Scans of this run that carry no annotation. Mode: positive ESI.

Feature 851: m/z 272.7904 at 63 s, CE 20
40.9604 100
96.9196 16
214.0591 15
212.8471 15
121.1023 15
216.0134 14
254.2435 12
196.8747 10
51.2122 4

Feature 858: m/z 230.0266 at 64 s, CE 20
70.0635 100
176.0486 68
78.9503 11
95.9533 11

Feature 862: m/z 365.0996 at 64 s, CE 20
112.8941 100
365.0981 68
114.8913 44
212.8487 34
96.9230 29
249.0329 21
162.0309 19
220.9999 16
306.9828 16
116.8882 15
238.8510 15
328.0810 13
196.8824 12
231.9860 9
260.8378 9
254.8237 7
94.9766 5
50.9897 4
118.9238 4
128.9568 4
229.8125 4
241.0791 4
274.3004 4
319.3258 4
330.9850 4

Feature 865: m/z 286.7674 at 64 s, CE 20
180.9008 100
98.9181 93
112.8944 75
126.0759 52
70.0639 48
175.0688 41
212.8371 40
62.9824 39
215.0519 38
114.8928 38
168.0621 34
209.0325 33
96.9179 32
228.9957 32
227.0025 30
230.0268 22
40.9615 17
174.0840 16
42.5939 8
47.0951 8
72.4695 8

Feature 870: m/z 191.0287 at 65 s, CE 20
66.9831 100
88.9901 81
45.5760 13
46.3581 13
54.1147 13
56.8114 13
59.4281 13
64.0309 13
64.2424 13
65.2948 13
73.1158 13
99.0541 13
100.8044 13
111.0210 13
117.2330 13
136.2702 13
155.5743 13
173.3723 13
177.3183 13

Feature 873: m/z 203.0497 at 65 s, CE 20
43.0525 100
42.0368 92
84.9563 72
44.0482 50
56.9643 43
56.0482 21
55.1218 12
59.0386 12
65.0436 12
67.8155 12
68.8784 12
73.7191 12
74.0325 12
83.2041 12
88.2917 12
98.3109 12
99.9572 12

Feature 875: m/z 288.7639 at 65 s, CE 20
112.8950 100
40.9612 95
156.0736 52
57.0343 37
170.9678 26
60.0548 23
192.0606 19
96.9198 18
142.9361 18
175.0675 18
214.0529 18
98.9161 15
194.0229 15
120.0886 13
158.9483 13
196.9789 13
174.0847 13
114.8910 12
84.0521 5
147.1843 5
218.0907 5
262.2735 5

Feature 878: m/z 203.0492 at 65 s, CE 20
56.0477 100
80.9431 85
145.1301 76
84.9566 74
162.9997 74
82.0638 67
55.9807 65
105.0011 61
85.0824 51
40.9615 47
82.9420 46
65.0499 12
73.0204 12
78.0674 12
129.8597 12
148.8479 12

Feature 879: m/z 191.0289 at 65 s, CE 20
44.0523 100
130.0839 92
127.0826 83
40.9605 81
83.0210 48
53.9668 14
84.9450 14
165.1487 14
167.9397 14

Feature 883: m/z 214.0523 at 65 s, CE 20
80.9474 100
214.0527 96
138.0520 76
80.0687 20
146.0482 20
159.1289 20

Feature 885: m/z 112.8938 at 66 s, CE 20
44.0490 100
43.0284 9
72.0445 4
55.0531 4

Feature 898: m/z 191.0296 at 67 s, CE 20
86.0656 100
138.0423 91
172.0563 87
145.1401 78
67.0541 58
51.0065 20
64.0536 20
102.0708 20
168.8412 20

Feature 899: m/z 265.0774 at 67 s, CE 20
144.9898 100
84.9579 91
112.8936 66
84.0431 58
185.0226 58
255.0318 58
174.0125 46
218.9650 35
40.9683 31
80.9446 27
52.9372 11
81.0873 11
118.0342 11
139.8306 11
144.0851 11
193.9182 11
229.2791 11
256.9504 11

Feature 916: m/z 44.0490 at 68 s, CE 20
42.0336 100

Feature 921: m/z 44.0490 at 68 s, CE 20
44.0475 100
42.0326 82
40.3351 18

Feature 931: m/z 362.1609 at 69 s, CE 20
136.0457 100
249.1042 30
152.0196 12
153.0183 12
40.9605 12
185.1257 11
235.0790 10
286.0033 8
190.9980 8
259.0026 8
232.0505 7
170.0546 7
302.9948 7
114.8917 7
229.0220 7
303.9943 6
163.0572 5
184.0933 5
322.0084 5
328.0837 5

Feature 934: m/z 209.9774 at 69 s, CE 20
40.9616 100
52.0422 26
73.0164 26
86.0728 26
111.0475 26
113.9313 26
150.1663 26
154.9280 26

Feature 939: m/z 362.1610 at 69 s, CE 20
136.0458 100
249.1038 14
40.9598 11
152.0124 10
112.8928 9
44.0485 6
157.0599 6
249.1480 5
230.0203 5
345.1012 5
62.9873 5
137.0476 4

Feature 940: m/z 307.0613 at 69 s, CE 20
136.0458 100
80.9471 16
187.9866 9
191.0366 9
224.0074 9
225.1210 9
170.0150 6
60.0438 6
84.9581 6
205.9985 6
261.1366 6
114.0636 6
112.8918 5
164.9165 5
245.0811 5
244.0532 4
137.0708 4
98.9743 4
152.0111 4
174.8951 4

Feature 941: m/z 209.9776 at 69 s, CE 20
70.0641 100
189.0596 56
136.0444 50
42.0458 17

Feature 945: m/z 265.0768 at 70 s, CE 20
152.0203 100
60.0429 87
144.9915 53
205.0659 40
83.0479 38
248.1118 38
40.9626 32
187.9879 16
155.9882 10
158.8911 10
210.1427 10
222.8702 10

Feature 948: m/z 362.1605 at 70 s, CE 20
136.0459 100
249.1032 7
152.0200 7
164.9173 5
265.0665 5

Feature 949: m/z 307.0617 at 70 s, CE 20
136.0466 100
56.9638 23
43.0442 15
152.0112 13
205.9971 12
137.0517 12
162.0322 10
40.9624 9
264.0502 9
191.0595 8
212.0406 8
170.0215 7
180.8918 7
194.0019 6

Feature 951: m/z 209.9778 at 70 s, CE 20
43.7505 100
47.2808 100
60.5970 100
65.5898 100
67.3117 100
75.9941 100
79.4959 100
81.2714 100
82.9334 100
83.0665 100
95.2066 100
98.9822 100
111.6529 100
136.8487 100
170.3969 100
183.5803 100
197.7010 100
206.5831 100
207.0917 100

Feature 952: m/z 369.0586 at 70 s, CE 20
136.0470 100
142.9455 36
249.1001 24
219.0460 23
257.0714 16
44.0545 14
45.0321 14
191.0435 13
249.9794 12
114.8898 11
154.0140 10
62.9803 10
119.0626 10
253.0057 8
142.9345 8
140.0392 8
200.0391 8
124.9348 7
191.9748 7
238.0482 7
247.9313 6
255.9990 6
213.7906 4
115.1524 4

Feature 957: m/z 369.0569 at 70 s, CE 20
136.0462 100
142.9453 84
44.0488 45
250.0560 22
257.0683 20
72.0569 19
190.0052 16
279.0666 15
236.9743 15
43.0286 14
256.9980 14
258.0804 13
219.1019 12
118.9184 11
352.0370 11
196.8636 11
268.9951 11
217.9927 10
244.0771 10
310.9214 10
114.0651 10
178.0576 9
271.9577 9
255.0611 9
152.0652 6
173.0341 4

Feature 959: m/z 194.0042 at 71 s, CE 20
118.0834 100
74.9291 97
48.9070 15
100.1081 15
163.9390 15

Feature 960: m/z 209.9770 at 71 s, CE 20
70.0628 100
101.8518 18
107.0169 18
107.1113 18
171.8072 18
180.9745 18

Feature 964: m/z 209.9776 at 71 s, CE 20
191.2876 100
48.1003 90
50.4580 90
52.0263 90
53.7085 90
58.8275 90
65.8344 90
72.0633 90
143.7834 90
178.3432 90
191.8750 90
193.3845 90

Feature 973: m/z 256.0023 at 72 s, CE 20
56.9639 100
136.0479 76
152.0086 48
136.9295 43
141.0566 37
194.9963 37
238.2178 31
82.9436 29
196.8795 23
144.1023 21
177.0274 20
71.9699 7
99.0948 7
99.8692 7
115.0851 7

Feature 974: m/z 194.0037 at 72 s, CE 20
116.9948 100
153.0164 90
93.0201 22
127.8366 22

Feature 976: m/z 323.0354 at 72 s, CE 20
152.0177 100
96.9199 38
129.0029 36
44.0486 35
180.8904 28
173.0293 28
191.7731 25
98.9292 25
40.9685 22
151.9165 22
209.9806 19
277.0475 17
168.0619 6
62.9988 5
86.0728 5
163.8626 5
259.2938 5
275.1757 5
279.9413 5
310.1633 5
315.0821 5

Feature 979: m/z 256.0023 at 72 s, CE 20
56.9643 100
98.9853 50
134.9626 46
170.9835 41
159.0163 38
43.0173 35
136.0445 35
152.9723 35
61.0393 31
219.0753 27
196.8658 25
133.0472 21
177.0291 18
194.9933 9
123.8974 7
149.0378 7
150.9415 7
163.8545 7
216.7789 7

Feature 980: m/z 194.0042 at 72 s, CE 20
80.9473 100
118.9186 87
136.0350 78
48.0251 16
74.0515 16
98.0337 16
115.0076 16
116.0753 16

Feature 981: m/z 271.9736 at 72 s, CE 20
156.0783 100
46.0279 56
169.0043 50
40.9606 47
210.0815 46
96.0455 43
70.0655 41
83.0594 41
150.0623 40
85.0638 39
253.0947 37
158.9226 36
45.0334 35
168.9458 33
164.0794 26
179.0470 26
238.0768 26
110.0678 21
48.9620 8
52.1443 8
53.2762 8
57.7344 8
110.8389 8
118.3213 8
179.6238 8
209.0323 8
258.0197 8

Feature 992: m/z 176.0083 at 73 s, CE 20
56.0486 100
40.9636 46
73.0094 33
50.6099 12
53.0470 12
87.1494 12
88.2917 12
91.5825 12
122.5714 12
126.6133 12
131.6678 12
132.9586 12

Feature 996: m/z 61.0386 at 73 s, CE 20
44.0123 100

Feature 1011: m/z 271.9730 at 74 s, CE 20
160.0962 100
43.0174 89
158.9210 82
110.0701 68
70.0634 59
169.0433 59
45.0334 57
254.0737 54
43.0279 52
156.0685 46
214.8375 43
121.0636 38
83.0708 37
58.0647 36
147.1123 36
68.0498 30
197.0433 24
198.9071 20
69.2167 10
74.4659 10
77.6984 10
77.9785 10
95.0808 10
111.2629 10
132.5132 10
148.4800 10
151.5601 10

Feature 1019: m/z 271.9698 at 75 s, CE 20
156.0764 100
96.0450 68
134.0573 61
114.0604 53
56.0486 50
203.1013 45
138.9637 40
45.0332 39
110.0672 38
43.0214 36
156.0946 36
212.0999 34
253.0895 32
56.0571 21
43.7838 9
53.4347 9
87.3285 9
100.8549 9
186.5459 9
215.0676 9
219.2621 9

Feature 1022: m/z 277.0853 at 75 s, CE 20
40.9604 100
44.0514 78
84.0795 70
162.0230 41
52.9464 17
176.9376 17
193.2184 17
233.1795 17
248.8474 17
271.9004 17

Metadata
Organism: Homo sapiens
Mass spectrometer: Bruker TIMS tof MS
Extract: untreated raw urine
Material: urine
Sample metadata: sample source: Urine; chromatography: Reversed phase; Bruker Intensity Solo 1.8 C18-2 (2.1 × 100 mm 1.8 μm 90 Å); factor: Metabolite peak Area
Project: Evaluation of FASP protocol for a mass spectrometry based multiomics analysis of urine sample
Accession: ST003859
